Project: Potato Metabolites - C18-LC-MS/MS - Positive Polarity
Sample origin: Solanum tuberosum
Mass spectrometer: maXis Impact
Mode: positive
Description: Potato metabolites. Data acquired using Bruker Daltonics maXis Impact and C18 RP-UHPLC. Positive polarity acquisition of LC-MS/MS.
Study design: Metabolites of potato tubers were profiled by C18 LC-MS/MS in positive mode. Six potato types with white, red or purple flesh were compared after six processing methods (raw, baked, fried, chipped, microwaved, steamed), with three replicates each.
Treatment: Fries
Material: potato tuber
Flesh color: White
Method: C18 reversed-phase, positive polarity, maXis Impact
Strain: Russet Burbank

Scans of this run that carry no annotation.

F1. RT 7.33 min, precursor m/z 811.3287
dominant (>25%): 425.1497	409.1618	426.1569
intermediate (5-25%): 410.1652	427.1473
minor (<5%): 411.1715	428.2476	410.3236	120.0773

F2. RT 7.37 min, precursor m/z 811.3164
dominant (>25%): 425.1367	426.1401
intermediate (5-25%): 409.1617	427.1344

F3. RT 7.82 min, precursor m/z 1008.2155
dominant (>25%): 622.0294
intermediate (5-25%): 623.0302	409.1718
minor (<5%): 387.1907	478.4873	410.1685	774.1388

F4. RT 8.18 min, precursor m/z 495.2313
dominant (>25%): 495.2359
intermediate (5-25%): 184.0771	305.1035	409.1620	492.3165	169.0850	295.9898	414.2315	271.0797	139.0982

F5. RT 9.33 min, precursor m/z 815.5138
dominant (>25%): 815.5169
intermediate (5-25%): 216.1177	529.8894	596.9293	175.0953	258.1046	400.2086	534.8671	147.0458	489.9457

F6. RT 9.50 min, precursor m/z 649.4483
dominant (>25%): 649.4460
intermediate (5-25%): 569.7973	361.0760	474.2339	81.0331	420.8415	130.1073	626.3876	116.9605	415.3327

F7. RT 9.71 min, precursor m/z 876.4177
dominant (>25%): 536.4986	486.1838	162.0766	537.5037	324.1270
intermediate (5-25%): 650.6014	126.0882	366.1274	261.0400	288.1144

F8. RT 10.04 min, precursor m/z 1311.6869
dominant (>25%): 552.4968
intermediate (5-25%): 553.5010	598.1345	1149.6243	1311.6899	261.0352	1150.6261	162.0766	554.5002	534.4867

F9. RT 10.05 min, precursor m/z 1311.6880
dominant (>25%): 552.4969	553.5045	598.1378	261.0347
intermediate (5-25%): 1149.6318	162.0761	1311.6830	1150.6356	554.5034	760.2010

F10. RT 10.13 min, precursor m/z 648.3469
dominant (>25%): 536.5026	162.0749	261.0380	537.5041	262.2506	298.2727
intermediate (5-25%): 138.0566	299.2775	263.2495	598.1326

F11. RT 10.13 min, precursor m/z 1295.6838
dominant (>25%): 536.5029	537.5045	261.0345
intermediate (5-25%): 598.1415	1133.6278	760.1853	1134.6438	437.0643	162.0738	1295.6932

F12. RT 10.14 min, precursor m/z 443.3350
dominant (>25%): 443.3323
intermediate (5-25%): 149.0052	144.1045	320.1348	139.1075	183.9527	153.1500	202.9997	338.9893	213.9396

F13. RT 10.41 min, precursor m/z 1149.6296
dominant (>25%): 552.4977	553.5017
intermediate (5-25%): 1149.6328	261.0373	598.1344	162.0764	554.5038
minor (<5%): 298.2751	534.4816	599.1392

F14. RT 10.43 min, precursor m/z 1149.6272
dominant (>25%): 552.4981	553.5013
intermediate (5-25%): 261.0378	1149.6267	162.0762	598.1364	554.5024
minor (<5%): 298.2742	534.4884

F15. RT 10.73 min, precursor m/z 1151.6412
dominant (>25%): 554.5130	555.5150	261.0340	1151.6323
intermediate (5-25%): 598.1353	162.0750	599.1327	300.2901	556.5172	97.0435

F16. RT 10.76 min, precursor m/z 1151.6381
dominant (>25%): 554.5148	555.5168	261.0316
intermediate (5-25%): 162.0760	598.1374	1151.6439	599.1505	556.5095	620.1225	300.2883

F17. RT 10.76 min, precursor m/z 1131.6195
dominant (>25%): 534.4872	535.4890	516.4778	598.1370	162.0769	261.0387	262.2524	1131.6080	517.4793
intermediate (5-25%): 952.5356

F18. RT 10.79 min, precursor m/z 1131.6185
dominant (>25%): 534.4868	516.4763	535.4901	162.0754
intermediate (5-25%): 598.1390	262.2527	261.0362	1131.6199	517.4808	952.5389

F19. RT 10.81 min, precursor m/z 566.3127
dominant (>25%): 262.2520
intermediate (5-25%): 263.2558	261.0368	516.4803	162.0754	517.4825	264.2609	144.0647	245.2245	498.4708

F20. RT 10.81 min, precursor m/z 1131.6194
dominant (>25%): 534.4878	516.4769	535.4903	261.0357	262.2516	162.0768	1131.6177	598.1353
intermediate (5-25%): 517.4796	776.5086

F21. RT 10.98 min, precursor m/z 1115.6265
dominant (>25%): 518.4941	500.4786	519.5013	162.0756
intermediate (5-25%): 598.1360	1115.6135	936.5564	664.6291	262.2528	125.1390

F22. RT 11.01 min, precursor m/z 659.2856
dominant (>25%): 659.2854
intermediate (5-25%): 639.3090	126.0727	516.4916	325.1459	432.9898	138.0551
minor (<5%): 263.1282	145.0490	186.0732

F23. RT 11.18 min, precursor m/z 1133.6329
dominant (>25%): 536.5016	537.5072	518.4927	264.2694	519.4915	1133.6329	261.0370	598.1289
intermediate (5-25%): 162.0741	538.5050

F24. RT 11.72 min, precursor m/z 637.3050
dominant (>25%): 637.3036
intermediate (5-25%): 449.1462	581.2332	133.1114	83.0510	97.1063	147.1349	165.0912	393.0866	337.0397

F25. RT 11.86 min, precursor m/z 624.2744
dominant (>25%): 622.0283
intermediate (5-25%): 540.0044	558.0178	477.9877
minor (<5%): 475.9911	393.9670	455.9888

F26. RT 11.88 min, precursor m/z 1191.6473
dominant (>25%): 552.4958	553.5053
intermediate (5-25%): 554.5062	138.0520	570.4955	204.0878	552.8158	205.0926	245.2299	262.2644

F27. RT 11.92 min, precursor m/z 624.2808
dominant (>25%): 622.0288
intermediate (5-25%): 540.0056	558.0168
minor (<5%): 455.9888	477.9873	393.9681	475.9937

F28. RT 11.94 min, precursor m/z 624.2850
dominant (>25%): 622.0287
intermediate (5-25%): 540.0027	477.9899	558.0123	393.9708
minor (<5%): 455.9899	475.9938	415.9736	331.9518

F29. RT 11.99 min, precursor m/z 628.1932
dominant (>25%): 355.0689	223.0641	285.0092	299.0624	356.0695	225.0449
intermediate (5-25%): 357.0674	371.1011	281.0506	266.9987

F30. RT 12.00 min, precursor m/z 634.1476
dominant (>25%): 634.1476	358.0698	227.0432	299.0550
intermediate (5-25%): 283.0484	287.0047	359.0761	225.0595	301.0536	302.0644

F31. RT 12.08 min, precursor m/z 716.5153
dominant (>25%): 575.5016	576.5043	577.5085
intermediate (5-25%): 575.5592	81.0708	239.2313	123.1220	161.1304	109.1042	180.8833

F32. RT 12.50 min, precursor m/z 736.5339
dominant (>25%): 736.5326
intermediate (5-25%): 120.9619	164.0125	598.4912	380.9048	140.0684	233.9753	601.6265	125.9030	137.9422

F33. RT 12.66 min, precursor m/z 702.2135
dominant (>25%): 355.0679	223.0629	356.0691	359.0269	299.0598	371.1042	285.0069	341.0180	430.0875	149.0447

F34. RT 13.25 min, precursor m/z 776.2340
dominant (>25%): 355.0689	299.0617	223.0634	356.0663	429.0859	281.0512	267.0019	371.0987	359.0320	341.0162
